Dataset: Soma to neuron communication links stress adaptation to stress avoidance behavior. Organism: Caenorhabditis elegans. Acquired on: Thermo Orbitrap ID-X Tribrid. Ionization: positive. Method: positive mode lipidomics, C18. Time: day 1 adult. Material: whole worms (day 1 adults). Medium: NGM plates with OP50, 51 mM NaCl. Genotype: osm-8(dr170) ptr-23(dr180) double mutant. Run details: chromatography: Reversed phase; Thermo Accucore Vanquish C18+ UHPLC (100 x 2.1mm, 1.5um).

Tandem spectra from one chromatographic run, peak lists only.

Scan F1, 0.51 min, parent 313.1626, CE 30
| m/z | rel. int. |
|---|---|
| 62.0346 | 68 |
| 107.0725 | 50 |
| 109.1008 | 70 |
| 113.0604 | 54 |
| 181.0837 | 90 |
| 313.1632 | 100 |

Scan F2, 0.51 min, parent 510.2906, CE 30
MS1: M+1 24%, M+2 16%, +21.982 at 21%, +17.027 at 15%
| m/z | rel. int. |
|---|---|
| 88.1116 | 100 |
| 99.0448 | 95 |
| 101.9396 | 82 |
| 105.1048 | 88 |
| 114.1126 | 79 |
| 157.1309 | 98 |
| 312.2263 | 84 |
| 356.2726 | 91 |

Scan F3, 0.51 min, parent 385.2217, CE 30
| m/z | rel. int. |
|---|---|
| 63.0162 | 62 |
| 88.1123 | 59 |
| 97.0644 | 100 |
| 123.0415 | 79 |
| 137.0576 | 91 |
| 179.1042 | 71 |
| 255.1165 | 61 |
| 317.7283 | 55 |

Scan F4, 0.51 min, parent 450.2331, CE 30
| m/z | rel. int. |
|---|---|
| 72.0866 | 35 |
| 88.1121 | 100 |
| 203.9434 | 32 |
| 203.9697 | 32 |
| 292.0181 | 28 |

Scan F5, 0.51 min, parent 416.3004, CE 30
| m/z | rel. int. |
|---|---|
| 88.1120 | 100 |
| 101.0759 | 46 |
| 113.0597 | 52 |
| 117.0521 | 44 |
| 154.0062 | 45 |

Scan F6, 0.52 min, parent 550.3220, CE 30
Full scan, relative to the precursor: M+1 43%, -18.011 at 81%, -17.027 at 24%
| m/z | rel. int. |
|---|---|
| 81.0699 | 73 |
| 88.1121 | 100 |
| 108.9716 | 71 |
| 205.8904 | 85 |
| 252.8805 | 73 |

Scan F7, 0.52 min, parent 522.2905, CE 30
| m/z | rel. int. |
|---|---|
| 56.0545 | 62 |
| 59.0603 | 82 |
| 88.1122 | 76 |
| 99.0439 | 100 |
| 141.9080 | 67 |
| 154.9724 | 74 |
| 232.8924 | 66 |
| 423.8470 | 62 |
| 434.1002 | 61 |

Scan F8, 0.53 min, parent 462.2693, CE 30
| m/z | rel. int. |
|---|---|
| 55.0840 | 38 |
| 59.0486 | 44 |
| 88.1120 | 100 |
| 97.0648 | 46 |
| 99.0441 | 41 |
| 102.1277 | 99 |
| 111.0798 | 40 |
| 164.9753 | 41 |

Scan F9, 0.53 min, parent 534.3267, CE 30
| m/z | rel. int. |
|---|---|
| 59.0605 | 100 |
| 97.0645 | 83 |
| 126.1209 | 85 |
| 364.3923 | 72 |
| 392.2023 | 79 |

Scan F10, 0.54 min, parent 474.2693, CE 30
| m/z | rel. int. |
|---|---|
| 59.4059 | 44 |
| 67.7419 | 37 |
| 88.1119 | 100 |
| 205.3635 | 39 |
| 453.7643 | 43 |

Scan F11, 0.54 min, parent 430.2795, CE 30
| m/z | rel. int. |
|---|---|
| 52.9736 | 29 |
| 59.0605 | 29 |
| 69.0904 | 27 |
| 82.8710 | 31 |
| 88.1120 | 100 |
| 150.9223 | 31 |
| 227.8295 | 28 |
| 412.4981 | 30 |

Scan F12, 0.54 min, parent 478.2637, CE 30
| m/z | rel. int. |
|---|---|
| 57.9274 | 74 |
| 97.0649 | 77 |
| 99.0442 | 100 |
| 127.9662 | 66 |
| 152.0419 | 82 |
| 205.2268 | 76 |

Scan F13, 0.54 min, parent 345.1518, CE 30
| m/z | rel. int. |
|---|---|
| 56.4618 | 87 |
| 67.5211 | 90 |
| 159.8630 | 98 |
| 166.5762 | 100 |
| 176.4890 | 96 |

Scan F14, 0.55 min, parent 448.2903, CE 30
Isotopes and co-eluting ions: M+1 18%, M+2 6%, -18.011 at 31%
| m/z | rel. int. |
|---|---|
| 55.0499 | 25 |
| 62.2564 | 24 |
| 63.2560 | 22 |
| 64.6916 | 27 |
| 74.4085 | 22 |
| 88.1123 | 100 |
| 93.7901 | 23 |
| 99.0445 | 33 |
| 170.7087 | 24 |
| 269.4590 | 24 |

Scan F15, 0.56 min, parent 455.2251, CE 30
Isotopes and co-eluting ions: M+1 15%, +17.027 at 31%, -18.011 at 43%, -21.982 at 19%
| m/z | rel. int. |
|---|---|
| 58.0642 | 81 |
| 63.9501 | 83 |
| 168.8767 | 93 |
| 308.9639 | 100 |

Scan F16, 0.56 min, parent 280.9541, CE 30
| m/z | rel. int. |
|---|---|
| 104.9921 | 100 |
| 109.0643 | 11 |
| 151.1115 | 12 |

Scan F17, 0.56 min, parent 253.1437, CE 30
| m/z | rel. int. |
|---|---|
| 55.5213 | 95 |
| 123.0800 | 100 |

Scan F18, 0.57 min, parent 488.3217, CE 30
| m/z | rel. int. |
|---|---|
| 51.9919 | 31 |
| 59.0605 | 30 |
| 88.1118 | 100 |
| 377.0994 | 27 |

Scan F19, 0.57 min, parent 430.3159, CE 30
| m/z | rel. int. |
|---|---|
| 54.9849 | 23 |
| 88.1120 | 100 |

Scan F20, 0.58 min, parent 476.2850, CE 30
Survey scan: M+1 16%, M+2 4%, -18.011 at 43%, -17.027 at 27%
| m/z | rel. int. |
|---|---|
| 88.1118 | 100 |
| 97.0648 | 43 |
| 133.0862 | 67 |
| 212.0489 | 43 |

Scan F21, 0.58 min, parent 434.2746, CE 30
| m/z | rel. int. |
|---|---|
| 76.9246 | 38 |
| 88.1123 | 100 |
| 97.0646 | 46 |
| 119.0836 | 45 |
| 131.8222 | 47 |
| 165.9063 | 47 |
| 274.8223 | 49 |

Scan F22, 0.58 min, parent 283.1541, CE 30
| m/z | rel. int. |
|---|---|
| 89.0595 | 34 |
| 91.1028 | 39 |
| 104.9921 | 100 |
| 123.0801 | 37 |
| 125.0754 | 34 |
| 138.0783 | 32 |
| 211.0938 | 35 |
| 252.0599 | 37 |
| 283.1500 | 71 |

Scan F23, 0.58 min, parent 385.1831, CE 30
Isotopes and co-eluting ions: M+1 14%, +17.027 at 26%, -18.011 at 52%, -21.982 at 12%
| m/z | rel. int. |
|---|---|
| 88.1118 | 93 |
| 109.0639 | 89 |
| 120.9985 | 59 |
| 123.0414 | 100 |
| 137.0568 | 60 |
| 186.1945 | 55 |

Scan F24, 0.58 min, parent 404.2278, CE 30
| m/z | rel. int. |
|---|---|
| 83.9224 | 32 |
| 88.1121 | 100 |
| 95.0865 | 30 |
| 97.0646 | 46 |
| 99.0440 | 45 |
| 233.7472 | 33 |

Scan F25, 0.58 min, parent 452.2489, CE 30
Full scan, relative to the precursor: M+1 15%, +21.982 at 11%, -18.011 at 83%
| m/z | rel. int. |
|---|---|
| 55.9434 | 77 |
| 62.0602 | 87 |
| 97.0648 | 100 |
| 111.9080 | 80 |
| 252.7222 | 82 |
| 329.1712 | 77 |
| 339.3829 | 94 |

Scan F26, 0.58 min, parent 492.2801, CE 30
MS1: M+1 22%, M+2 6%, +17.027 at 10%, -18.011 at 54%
| m/z | rel. int. |
|---|---|
| 53.9967 | 70 |
| 88.1123 | 98 |
| 97.0652 | 91 |
| 99.0437 | 100 |
| 101.0591 | 74 |
| 124.0688 | 93 |

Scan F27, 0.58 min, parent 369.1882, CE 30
| m/z | rel. int. |
|---|---|
| 88.1120 | 96 |
| 117.9529 | 77 |
| 209.0783 | 100 |
| 337.2330 | 91 |

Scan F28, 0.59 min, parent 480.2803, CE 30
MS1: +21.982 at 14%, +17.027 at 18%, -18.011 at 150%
| m/z | rel. int. |
|---|---|
| 78.8738 | 73 |
| 97.0649 | 100 |
| 116.1053 | 77 |
| 123.0799 | 82 |

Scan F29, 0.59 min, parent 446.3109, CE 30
| m/z | rel. int. |
|---|---|
| 88.1121 | 100 |
| 102.1276 | 35 |
| 137.0973 | 40 |
| 192.8913 | 33 |
| 421.2825 | 32 |

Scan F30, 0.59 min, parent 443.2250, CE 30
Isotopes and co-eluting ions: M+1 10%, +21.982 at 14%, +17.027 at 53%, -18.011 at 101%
| m/z | rel. int. |
|---|---|
| 67.2477 | 71 |
| 88.1120 | 100 |
| 128.4117 | 62 |
| 374.5955 | 60 |

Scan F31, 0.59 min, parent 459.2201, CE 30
| m/z | rel. int. |
|---|---|
| 88.1123 | 100 |
| 89.0602 | 75 |
| 90.9167 | 74 |
| 133.0864 | 96 |
| 143.9641 | 75 |

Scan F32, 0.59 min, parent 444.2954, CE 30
| m/z | rel. int. |
|---|---|
| 88.1121 | 100 |
| 155.9429 | 30 |
| 184.0248 | 29 |
| 240.1830 | 29 |
| 274.1071 | 28 |

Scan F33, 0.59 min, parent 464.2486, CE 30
| m/z | rel. int. |
|---|---|
| 88.1116 | 66 |
| 89.1165 | 63 |
| 97.0644 | 100 |
| 109.0640 | 72 |
| 113.0597 | 74 |
| 123.0808 | 89 |
| 135.9170 | 65 |
| 159.0602 | 55 |
| 167.9376 | 56 |

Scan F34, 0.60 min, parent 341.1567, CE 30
| m/z | rel. int. |
|---|---|
| 87.2667 | 85 |
| 88.4423 | 81 |
| 92.6545 | 80 |
| 97.0650 | 100 |
| 123.0801 | 83 |
| 123.2840 | 89 |
| 210.2795 | 86 |
| 211.5778 | 81 |

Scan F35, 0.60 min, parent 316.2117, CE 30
| m/z | rel. int. |
|---|---|
| 71.9657 | 49 |
| 109.0651 | 84 |
| 111.0442 | 100 |
| 128.0704 | 58 |
| 249.0778 | 53 |
| 263.1576 | 45 |
| 301.8198 | 55 |
| 316.2092 | 51 |

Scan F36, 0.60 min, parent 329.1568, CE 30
| m/z | rel. int. |
|---|---|
| 187.2363 | 94 |
| 212.8024 | 100 |

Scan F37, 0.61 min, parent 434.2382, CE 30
| m/z | rel. int. |
|---|---|
| 88.1120 | 100 |
| 89.0589 | 44 |
| 97.0642 | 53 |
| 99.0440 | 46 |
| 184.9368 | 35 |

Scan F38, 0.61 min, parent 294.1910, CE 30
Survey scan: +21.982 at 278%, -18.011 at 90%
| m/z | rel. int. |
|---|---|
| 123.0796 | 93 |
| 236.9115 | 96 |
| 282.1078 | 100 |
| 290.9224 | 96 |

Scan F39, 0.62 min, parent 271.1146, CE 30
| m/z | rel. int. |
|---|---|
| 83.3482 | 41 |
| 113.0597 | 66 |
| 115.2298 | 45 |
| 128.0702 | 100 |
| 153.5961 | 43 |

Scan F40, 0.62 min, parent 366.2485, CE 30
| m/z | rel. int. |
|---|---|
| 68.0247 | 82 |
| 99.0433 | 88 |
| 111.0803 | 86 |
| 115.0756 | 83 |
| 116.1428 | 84 |
| 123.0803 | 100 |
| 183.1397 | 97 |

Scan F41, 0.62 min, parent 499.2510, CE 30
| m/z | rel. int. |
|---|---|
| 65.0796 | 50 |
| 88.1119 | 100 |
| 99.0061 | 49 |
| 140.8651 | 54 |
| 277.7874 | 49 |
| 415.9608 | 64 |

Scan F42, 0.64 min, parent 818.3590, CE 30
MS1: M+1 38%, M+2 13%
| m/z | rel. int. |
|---|---|
| 113.0595 | 100 |
| 173.0960 | 14 |
| 184.0735 | 17 |

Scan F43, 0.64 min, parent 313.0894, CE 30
| m/z | rel. int. |
|---|---|
| 109.1017 | 25 |
| 121.1013 | 23 |
| 123.0808 | 37 |
| 159.0654 | 29 |
| 181.0470 | 21 |
| 198.0310 | 17 |
| 313.0888 | 100 |

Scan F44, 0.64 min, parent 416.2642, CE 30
| m/z | rel. int. |
|---|---|
| 119.0854 | 100 |
| 120.0887 | 56 |
| 202.1072 | 5 |
| 216.1228 | 5 |

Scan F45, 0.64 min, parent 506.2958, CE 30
| m/z | rel. int. |
|---|---|
| 87.0439 | 64 |
| 88.1118 | 100 |
| 89.0592 | 41 |
| 97.0647 | 46 |
| 99.0448 | 32 |
| 101.0601 | 36 |
| 110.8732 | 31 |
| 113.0598 | 53 |
| 134.0963 | 34 |
| 139.0798 | 40 |
| 436.9579 | 34 |

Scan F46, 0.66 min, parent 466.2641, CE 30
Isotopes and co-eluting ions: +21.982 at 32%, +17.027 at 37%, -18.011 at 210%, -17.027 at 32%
| m/z | rel. int. |
|---|---|
| 89.0598 | 14 |
| 123.1171 | 32 |
| 133.0863 | 17 |
| 196.0724 | 21 |
| 225.1124 | 10 |
| 232.2527 | 8 |
| 248.1384 | 9 |
| 253.1295 | 100 |

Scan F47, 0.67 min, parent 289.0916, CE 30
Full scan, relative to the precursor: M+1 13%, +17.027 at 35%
| m/z | rel. int. |
|---|---|
| 60.0810 | 48 |
| 99.0436 | 52 |
| 102.1279 | 75 |
| 106.0864 | 100 |
| 118.0864 | 63 |
| 145.0501 | 73 |
| 174.0784 | 42 |
| 189.0771 | 78 |
| 263.2718 | 49 |

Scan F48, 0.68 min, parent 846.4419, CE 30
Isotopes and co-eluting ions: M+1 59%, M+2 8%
| m/z | rel. int. |
|---|---|
| 119.0853 | 100 |
| 135.0807 | 21 |
| 184.0732 | 46 |
| 366.1324 | 5 |
| 415.2114 | 13 |
| 566.5834 | 4 |

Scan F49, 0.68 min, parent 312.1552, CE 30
| m/z | rel. int. |
|---|---|
| 60.0807 | 37 |
| 69.0779 | 12 |
| 137.1116 | 12 |
| 155.0304 | 16 |
| 179.8152 | 13 |
| 181.0486 | 13 |
| 198.0880 | 25 |
| 204.0756 | 12 |
| 224.1391 | 21 |
| 270.1433 | 17 |
| 312.1545 | 100 |

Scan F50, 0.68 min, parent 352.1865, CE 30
| m/z | rel. int. |
|---|---|
| 60.0804 | 23 |
| 115.0392 | 39 |
| 159.0656 | 66 |
| 184.1697 | 29 |
| 267.0598 | 33 |
| 306.1763 | 24 |
| 352.1875 | 100 |

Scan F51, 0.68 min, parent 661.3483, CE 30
| m/z | rel. int. |
|---|---|
| 86.0964 | 16 |
| 202.9441 | 15 |
| 247.1443 | 100 |
| 253.9022 | 18 |
| 414.0629 | 18 |
| 567.3006 | 16 |
| 570.4250 | 14 |

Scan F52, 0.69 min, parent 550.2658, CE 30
| m/z | rel. int. |
|---|---|
| 60.0723 | 17 |
| 60.0807 | 19 |
| 136.0618 | 100 |
| 294.1960 | 15 |

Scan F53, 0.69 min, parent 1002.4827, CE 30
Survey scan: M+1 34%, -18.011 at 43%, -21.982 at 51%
| m/z | rel. int. |
|---|---|
| 184.0733 | 100 |
| 185.0773 | 5 |

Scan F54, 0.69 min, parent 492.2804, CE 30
| m/z | rel. int. |
|---|---|
| 53.1540 | 65 |
| 60.0807 | 100 |
| 87.2071 | 64 |
| 102.5314 | 55 |
| 108.8319 | 55 |
| 118.1227 | 90 |
| 213.5374 | 56 |

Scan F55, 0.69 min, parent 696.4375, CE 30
| m/z | rel. int. |
|---|---|
| 89.0596 | 100 |
| 133.0864 | 79 |
| 184.0740 | 79 |
| 649.0338 | 26 |

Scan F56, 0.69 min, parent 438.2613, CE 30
| m/z | rel. int. |
|---|---|
| 181.9474 | 24 |
| 228.8081 | 27 |
| 266.2469 | 100 |

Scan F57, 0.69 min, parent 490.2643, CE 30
| m/z | rel. int. |
|---|---|
| 60.0808 | 100 |
| 74.0963 | 29 |
| 89.0599 | 46 |
| 94.8919 | 25 |
| 102.0913 | 54 |
| 102.1272 | 28 |
| 133.0869 | 34 |
| 184.0717 | 29 |
| 490.2689 | 40 |

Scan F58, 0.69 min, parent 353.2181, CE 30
| m/z | rel. int. |
|---|---|
| 175.9996 | 11 |
| 196.0705 | 35 |
| 211.9962 | 12 |
| 213.0981 | 43 |
| 238.8836 | 12 |
| 253.1291 | 100 |

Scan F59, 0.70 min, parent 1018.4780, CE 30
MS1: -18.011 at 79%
| m/z | rel. int. |
|---|---|
| 184.0731 | 100 |
| 206.7928 | 5 |
| 625.4620 | 4 |
| 895.7365 | 4 |

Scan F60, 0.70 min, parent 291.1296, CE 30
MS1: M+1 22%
| m/z | rel. int. |
|---|---|
| 291.0438 | 1 |
| 291.1295 | 100 |
| 291.1975 | 1 |
| 291.2154 | 1 |

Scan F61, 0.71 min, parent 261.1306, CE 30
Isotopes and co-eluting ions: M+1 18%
| m/z | rel. int. |
|---|---|
| 96.9146 | 2 |
| 96.9216 | 12 |
| 102.0912 | 2 |
| 166.8089 | 2 |
| 179.1177 | 2 |
| 241.8167 | 2 |
| 261.1313 | 100 |

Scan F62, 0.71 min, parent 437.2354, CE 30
| m/z | rel. int. |
|---|---|
| 303.1198 | 100 |

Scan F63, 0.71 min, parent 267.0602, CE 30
| m/z | rel. int. |
|---|---|
| 60.0807 | 40 |
| 62.9816 | 100 |
| 119.0441 | 8 |
| 128.0697 | 6 |
| 249.2319 | 12 |
| 267.0603 | 87 |

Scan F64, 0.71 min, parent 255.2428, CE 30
| m/z | rel. int. |
|---|---|
| 104.9921 | 16 |
| 123.0548 | 7 |
| 154.1218 | 8 |
| 155.1192 | 7 |
| 224.7975 | 6 |
| 237.1965 | 7 |
| 237.2332 | 6 |
| 238.2191 | 6 |
| 255.2435 | 100 |

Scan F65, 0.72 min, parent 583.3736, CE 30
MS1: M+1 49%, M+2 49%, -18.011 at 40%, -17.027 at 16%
| m/z | rel. int. |
|---|---|
| 80.0829 | 9 |
| 169.1338 | 62 |
| 169.1698 | 100 |
| 170.1550 | 18 |
| 442.2790 | 8 |

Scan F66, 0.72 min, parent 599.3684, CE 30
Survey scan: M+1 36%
| m/z | rel. int. |
|---|---|
| 167.1550 | 6 |
| 184.0737 | 5 |
| 185.1292 | 16 |
| 185.1646 | 100 |
| 488.8612 | 4 |

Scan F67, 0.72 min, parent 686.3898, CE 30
| m/z | rel. int. |
|---|---|
| 82.1038 | 24 |
| 92.9591 | 24 |
| 133.8493 | 24 |
| 184.0741 | 100 |
| 242.2741 | 23 |
| 272.1844 | 54 |
| 469.3060 | 25 |

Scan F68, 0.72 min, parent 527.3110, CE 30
| m/z | rel. int. |
|---|---|
| 104.9921 | 15 |
| 113.1071 | 100 |
| 186.9937 | 8 |
| 196.2466 | 7 |
| 228.1935 | 8 |
| 261.7384 | 7 |
| 262.7991 | 7 |
| 283.0354 | 16 |
| 314.6665 | 9 |
| 353.2177 | 7 |

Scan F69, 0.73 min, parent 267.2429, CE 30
| m/z | rel. int. |
|---|---|
| 62.9816 | 100 |
| 119.0442 | 6 |
| 249.2319 | 5 |
| 267.2427 | 68 |

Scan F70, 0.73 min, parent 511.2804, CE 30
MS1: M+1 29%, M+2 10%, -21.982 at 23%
| m/z | rel. int. |
|---|---|
| 97.0758 | 100 |
| 267.0602 | 30 |
| 511.2817 | 7 |

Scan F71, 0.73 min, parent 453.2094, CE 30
| m/z | rel. int. |
|---|---|
| 50.3519 | 100 |

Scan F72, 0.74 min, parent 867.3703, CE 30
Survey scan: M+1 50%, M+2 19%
| m/z | rel. int. |
|---|---|
| 453.1673 | 100 |

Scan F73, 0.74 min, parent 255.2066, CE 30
| m/z | rel. int. |
|---|---|
| 104.9923 | 38 |
| 196.1701 | 12 |
| 237.1947 | 12 |
| 255.2070 | 100 |

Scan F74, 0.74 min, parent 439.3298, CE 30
| m/z | rel. int. |
|---|---|
| 76.9757 | 84 |
| 112.8953 | 100 |
| 117.9889 | 83 |
| 122.0534 | 85 |
